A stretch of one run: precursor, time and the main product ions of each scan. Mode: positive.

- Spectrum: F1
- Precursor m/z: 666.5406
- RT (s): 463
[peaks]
> 113.0616 | 10.2
> 123.0374 | 7.1
> 145.1207 | 100.0
> 168.0764 | 7.7
> 170.1014 | 6.3
> 171.1017 | 6.8
> 173.1099 | 9.8
> 217.1654 | 16.0
> 239.1231 | 5.9
> 265.2771 | 8.0
> 271.1565 | 9.0
> 277.1004 | 6.2
> 281.1768 | 6.2
> 289.2339 | 54.8
> 290.2414 | 8.9
> 308.2702 | 5.9
> 325.2469 | 6.4
> 337.2128 | 6.3
> 342.1912 | 6.6
> 349.2410 | 6.7
> 352.1722 | 7.0
> 417.3049 | 6.3
> 423.1596 | 8.8
> 425.2914 | 6.6
> 425.3735 | 6.3
> 439.3348 | 9.3
> 649.5314 | 21.8
> 664.4642 | 7.0

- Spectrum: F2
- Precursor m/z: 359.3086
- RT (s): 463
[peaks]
> 109.1011 | 13.4
> 249.2569 | 13.7
> 250.2581 | 9.0
> 267.2699 | 100.0
> 285.2760 | 14.5
> 313.1929 | 3.1
> 323.2617 | 7.3
> 341.3042 | 53.2
> 342.3121 | 17.4

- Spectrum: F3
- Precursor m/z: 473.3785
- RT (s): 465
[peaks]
> 109.0965 | 6.4
> 123.0703 | 8.8
> 137.1401 | 7.7
> 143.1046 | 9.9
> 174.0821 | 7.0
> 179.1803 | 6.7
> 199.1104 | 7.9
> 199.1352 | 6.1
> 203.1210 | 8.2
> 217.1106 | 10.8
> 217.1416 | 29.2
> 239.2407 | 26.4
> 240.2397 | 19.4
> 261.1875 | 7.5
> 267.2061 | 6.0
> 283.1093 | 13.0
> 284.2330 | 7.9
> 299.2508 | 6.5
> 303.2270 | 5.8
> 307.1081 | 7.0
> 311.2983 | 11.1
> 313.2735 | 70.2
> 331.2786 | 6.4
> 349.1981 | 7.7
> 412.2045 | 6.1
> 455.3706 | 100.0
> 456.3832 | 29.5
> 471.1643 | 7.4

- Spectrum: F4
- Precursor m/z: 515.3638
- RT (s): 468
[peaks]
> 93.0624 | 6.7
> 95.0806 | 11.6
> 113.0585 | 7.1
> 119.0500 | 7.1
> 135.1115 | 6.4
> 147.1160 | 10.9
> 173.1296 | 7.6
> 187.1179 | 5.4
> 187.1507 | 35.2
> 191.1770 | 22.8
> 202.1713 | 7.5
> 205.1539 | 9.9
> 215.1600 | 7.3
> 227.2125 | 6.7
> 231.2129 | 9.3
> 233.1478 | 15.5
> 247.1735 | 15.1
> 257.1330 | 6.1
> 268.2083 | 6.0
> 269.1316 | 5.9
> 312.3031 | 14.2
> 336.3373 | 6.0
> 395.3300 | 18.6
> 396.3378 | 10.4
> 437.3348 | 22.6
> 438.3375 | 8.7
> 513.3784 | 7.2
> 515.3715 | 100.0

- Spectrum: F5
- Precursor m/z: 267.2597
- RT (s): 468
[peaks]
> 99.0470 | 58.5
> 113.0600 | 90.7
> 125.1328 | 100.0
> 127.1540 | 35.4
> 137.1331 | 84.6
> 151.1339 | 60.0
> 167.1674 | 63.1
> 181.0786 | 44.6
> 183.1012 | 72.3
> 193.1955 | 81.5
> 249.2569 | 64.6
> 265.1221 | 64.6

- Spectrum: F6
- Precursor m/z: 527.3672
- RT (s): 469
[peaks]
> 95.0842 | 25.1
> 164.1126 | 19.5
> 165.1274 | 17.8
> 175.1433 | 26.1
> 176.1497 | 17.5
> 177.1607 | 42.6
> 187.1496 | 52.8
> 188.1503 | 27.1
> 211.1521 | 23.8
> 215.1780 | 31.3
> 239.1857 | 20.1
> 241.1540 | 24.4
> 241.1856 | 17.8
> 249.1808 | 17.2
> 258.1589 | 22.1
> 263.2025 | 18.5
> 311.2377 | 16.8
> 311.2919 | 31.3
> 329.2555 | 33.0
> 357.2489 | 33.0
> 407.3306 | 30.7
> 449.3412 | 43.6
> 450.3260 | 20.1
> 467.3526 | 100.0
> 468.3543 | 50.5
> 474.4327 | 21.4
> 525.4028 | 21.1
> 527.3634 | 26.7

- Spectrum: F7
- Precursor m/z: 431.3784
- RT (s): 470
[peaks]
> 89.9445 | 4.2
> 106.8673 | 4.2
> 113.0564 | 4.9
> 123.0954 | 10.7
> 166.0893 | 10.0
> 177.1629 | 12.5
> 201.1677 | 6.0
> 204.1601 | 10.2
> 220.1649 | 11.1
> 245.2157 | 10.9
> 255.1841 | 10.2
> 274.2560 | 8.6
> 280.0472 | 15.1
> 283.0847 | 10.7
> 310.2613 | 8.6
> 311.1213 | 7.9
> 329.3033 | 7.0
> 393.3813 | 9.7
> 395.3698 | 23.9
> 396.3705 | 26.9
> 411.3385 | 13.9
> 411.6572 | 4.4
> 413.3759 | 100.0
> 414.3772 | 13.0
> 415.3146 | 9.7
> 415.3589 | 12.3
> 429.3382 | 4.6
> 431.3783 | 7.9

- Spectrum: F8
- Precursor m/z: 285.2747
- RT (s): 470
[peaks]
> 81.0557 | 8.4
> 81.0696 | 7.1
> 95.0832 | 17.6
> 97.0987 | 6.5
> 99.1136 | 15.2
> 109.0933 | 12.7
> 111.1069 | 6.6
> 119.0784 | 9.4
> 123.0842 | 5.8
> 125.1281 | 6.0
> 155.0990 | 7.2
> 155.1765 | 5.2
> 167.1425 | 6.0
> 171.1300 | 10.0
> 185.1549 | 6.2
> 193.1871 | 6.8
> 195.1645 | 7.4
> 199.1613 | 5.2
> 209.1118 | 6.2
> 209.1868 | 5.5
> 215.1900 | 6.6
> 237.2211 | 5.3
> 249.2596 | 7.1
> 267.1511 | 6.8
> 283.0492 | 5.1
> 283.2112 | 10.5
> 283.2577 | 13.9
> 285.2721 | 100.0

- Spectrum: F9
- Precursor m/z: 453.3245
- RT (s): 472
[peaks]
> 111.0488 | 66.7
> 150.1359 | 56.3
> 161.1325 | 52.9
> 187.1483 | 50.6
> 189.1544 | 55.2
> 191.1742 | 44.8
> 207.0986 | 52.9
> 207.1386 | 57.5
> 223.1493 | 40.2
> 235.0896 | 44.8
> 237.2273 | 46.0
> 241.1404 | 43.7
> 265.0632 | 46.0
> 265.1487 | 48.3
> 275.1549 | 62.1
> 281.1054 | 51.7
> 281.1359 | 54.0
> 283.2915 | 57.5
> 299.2061 | 82.8
> 311.2861 | 75.9
> 341.0902 | 55.2
> 353.1266 | 49.4
> 415.3604 | 64.4
> 417.3456 | 57.5
> 437.3425 | 73.6
> 451.2270 | 63.2
> 451.3359 | 100.0
> 451.3856 | 42.5

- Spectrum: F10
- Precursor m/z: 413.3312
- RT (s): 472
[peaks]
> 95.0892 | 41.1
> 98.9805 | 31.4
> 110.1073 | 25.9
> 115.0748 | 26.5
> 119.0824 | 28.1
> 135.1236 | 33.0
> 151.1095 | 34.1
> 159.1194 | 36.7
> 161.1252 | 35.1
> 175.1460 | 38.9
> 193.1207 | 25.9
> 193.1954 | 33.0
> 205.2014 | 29.2
> 209.0775 | 35.7
> 233.1748 | 29.2
> 253.2446 | 33.0
> 271.2583 | 42.7
> 275.2724 | 100.0
> 276.2626 | 55.7
> 331.2674 | 26.5
> 358.0511 | 30.8
> 367.3372 | 26.5
> 386.3437 | 25.9
> 395.2935 | 28.6
> 395.3645 | 77.9
> 396.3734 | 41.6
> 411.2292 | 25.9
> 411.3281 | 57.3

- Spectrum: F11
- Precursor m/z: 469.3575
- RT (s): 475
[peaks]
> 119.0833 | 27.0
> 124.1161 | 19.3
> 153.1295 | 25.1
> 182.9865 | 18.5
> 185.1187 | 23.5
> 187.1454 | 100.0
> 189.1630 | 51.0
> 203.1755 | 20.5
> 204.1795 | 20.8
> 207.1456 | 29.7
> 207.1701 | 51.0
> 213.1687 | 23.9
> 218.1980 | 23.9
> 221.1946 | 19.3
> 233.1487 | 21.2
> 233.1920 | 20.5
> 247.1681 | 18.5
> 261.1865 | 18.1
> 262.1809 | 18.1
> 268.2691 | 20.5
> 285.1854 | 18.9
> 317.2458 | 20.1
> 391.3545 | 24.3
> 405.3380 | 24.7
> 451.3563 | 90.8
> 466.4776 | 20.5
> 467.2874 | 27.0
> 467.3774 | 21.2

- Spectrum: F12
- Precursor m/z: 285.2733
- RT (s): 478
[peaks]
> 95.0845 | 40.7
> 96.0590 | 40.0
> 97.1011 | 94.0
> 99.1028 | 48.7
> 99.1156 | 81.4
> 103.0739 | 50.7
> 107.0882 | 48.7
> 109.0960 | 50.0
> 111.0772 | 39.3
> 111.1193 | 64.0
> 115.0727 | 45.3
> 115.1095 | 36.7
> 123.1149 | 94.7
> 127.1496 | 53.3
> 149.1310 | 41.3
> 153.1309 | 74.7
> 159.1359 | 36.0
> 168.1482 | 35.3
> 170.1968 | 43.3
> 182.1647 | 46.0
> 195.1721 | 46.7
> 201.1859 | 79.4
> 223.2092 | 44.7
> 229.2180 | 48.7
> 241.2129 | 44.0
> 247.2398 | 100.0
> 267.2671 | 39.3
> 283.2716 | 54.7

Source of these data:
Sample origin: Mus musculus
Acquired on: maXis
Preparation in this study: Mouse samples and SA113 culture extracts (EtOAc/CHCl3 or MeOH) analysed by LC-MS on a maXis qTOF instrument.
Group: G2
Data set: Staphylococcus aureus SA113 - Mice atopic dermatitis experiments
Accession: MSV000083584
